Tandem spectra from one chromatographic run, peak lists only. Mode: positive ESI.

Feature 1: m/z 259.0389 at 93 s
213.0071 / 1000;
121.0284 / 683;
236.9874 / 609;
231.0174 / 428;
218.9803 / 321;
237.9126 / 171;
194.9993 / 121;
84.9605 / 118;
172.9545 / 109;
214.0128 / 62;
235.9936 / 60;
217.9623 / 44;
154.9439 / 43;
204.1409 / 39;
190.9641 / 34;
109.9169 / 32;
136.0769 / 32;
94.9497 / 32;
232.0247 / 31;
182.9120 / 31;
86.0969 / 26

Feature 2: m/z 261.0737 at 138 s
261.0732 / 1000;
90.9766 / 248;
237.9127 / 108;
84.9606 / 39;
197.0139 / 32;
245.0852 / 29;
237.8897 / 24;
116.0541 / 21;
224.0664 / 20;
157.1031 / 18

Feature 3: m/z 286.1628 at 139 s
286.1618 / 1000;
240.9101 / 287;
84.9606 / 81;
222.9016 / 73;
111.0821 / 37;
85.0656 / 36;
276.1488 / 33;
103.9877 / 32

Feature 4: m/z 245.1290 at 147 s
120.0809 / 1000;
245.1330 / 926;
124.0870 / 519;
98.0601 / 208;
217.1371 / 129;
154.0739 / 127;
121.0855 / 92;
211.1353 / 74;
86.0971 / 39;
84.9604 / 31;
240.9125 / 29;
172.1129 / 29;
123.0813 / 21;
219.0939 / 20;
165.1289 / 20;
222.9033 / 20;
81.9805 / 17;
79.0556 / 16

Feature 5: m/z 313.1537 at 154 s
248.9003 / 1000;
181.0860 / 808;
183.0631 / 685;
232.9275 / 673;
266.9107 / 658;
192.9135 / 512;
250.9423 / 457;
84.9606 / 446;
133.0665 / 417;
123.0428 / 375;
103.0758 / 275;
220.9081 / 201;
195.1006 / 176;
238.9192 / 162;
95.0478 / 157;
251.1329 / 146;
237.1149 / 139;
95.0867 / 135;
138.0657 / 133;
255.1222 / 125;
182.0883 / 114;
277.1482 / 114;
297.1340 / 109;
137.0604 / 102;
187.1138 / 100;
125.0221 / 94;
80.0241 / 90;
80.9489 / 88

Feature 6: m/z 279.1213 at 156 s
279.1246 / 1000;
149.0234 / 293;
219.0610 / 166;
90.9777 / 136;
80.9486 / 134;
234.9649 / 134;
84.9607 / 133;
207.1527 / 111;
228.9159 / 95;
233.1192 / 88;
217.1247 / 70;
216.9538 / 70;
191.1068 / 62;
200.9213 / 56;
204.0468 / 55;
218.9313 / 52;
82.9456 / 46;
263.1308 / 46;
219.1048 / 44;
105.0709 / 43;
155.0714 / 40;
263.0966 / 40;
120.0822 / 40;
261.0790 / 38;
220.0638 / 37;
123.8788 / 32;
133.1029 / 31;
204.9824 / 31

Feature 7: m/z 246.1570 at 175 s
205.1314 / 1000;
124.0870 / 368;
178.1203 / 204;
206.1348 / 149;
125.0919 / 18;
179.1256 / 15;
229.1238 / 11

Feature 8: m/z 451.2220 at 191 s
405.2164 / 1000;
406.2195 / 288;
347.1736 / 260;
289.1311 / 176;
249.1046 / 122;
348.1808 / 52;
307.1458 / 50;
130.0874 / 38;
191.0606 / 38;
89.0603 / 31;
145.1243 / 28;
231.0955 / 28;
244.9199 / 26;
268.0689 / 25;
140.0697 / 24;
119.0870 / 23;
356.1003 / 23;
80.9485 / 23;
128.9662 / 22

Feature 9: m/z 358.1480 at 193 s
311.1459 / 1000;
255.0839 / 532;
358.1463 / 294;
211.0583 / 209;
312.1489 / 193;
155.0332 / 115;
206.9315 / 58;
224.9422 / 54;
256.0898 / 45;
313.1262 / 37;
243.3007 / 34;
305.1807 / 32;
99.0450 / 31;
285.9128 / 31;
155.0692 / 30;
95.0868 / 29;
199.1129 / 28;
90.9773 / 28;
81.0710 / 28;
133.9808 / 27;
161.8670 / 27;
91.0547 / 26;
123.0817 / 25

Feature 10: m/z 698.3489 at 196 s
698.3479 / 1000;
396.1681 / 178;
373.7729 / 56;
357.1044 / 50;
366.0048 / 46

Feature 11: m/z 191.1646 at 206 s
167.9769 / 1000;
139.9821 / 597;
128.0194 / 559;
133.0648 / 500;
105.9630 / 494;
165.0636 / 384;
107.9600 / 382;
116.9662 / 382;
149.9545 / 149;
105.0710 / 135;
167.9643 / 132;
168.9807 / 115;
146.0315 / 105;
154.9715 / 100;
168.0257 / 61;
151.9509 / 53;
110.0097 / 50;
169.9622 / 50;
116.0502 / 44;
133.1024 / 39;
107.0862 / 37;
140.0308 / 36;
167.9557 / 36;
135.0814 / 36;
167.9530 / 35;
100.0249 / 35;
129.0207 / 35;
80.9455 / 34

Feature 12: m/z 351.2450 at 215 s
101.0598 / 1000;
230.1404 / 150;
90.9768 / 96;
309.1169 / 75;
321.0808 / 67;
335.0961 / 46;
277.0877 / 42;
102.0922 / 28;
102.0640 / 27;
123.1180 / 26;
148.0885 / 25;
292.0750 / 24;
282.9073 / 17;
95.0861 / 16;
179.1067 / 16;
293.0835 / 16;
245.0620 / 15;
81.0704 / 15;
80.9492 / 14;
305.1797 / 14;
229.1252 / 14;
168.8144 / 14;
109.1022 / 14;
253.9220 / 12;
290.7872 / 12

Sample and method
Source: Zea mays
Acquired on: Q-Exactive
Preparation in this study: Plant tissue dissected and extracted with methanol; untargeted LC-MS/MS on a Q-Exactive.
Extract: methanol
Material: corn plant tissue
Treatment: untreated control
Title: Corn-Bacillus Interaction V
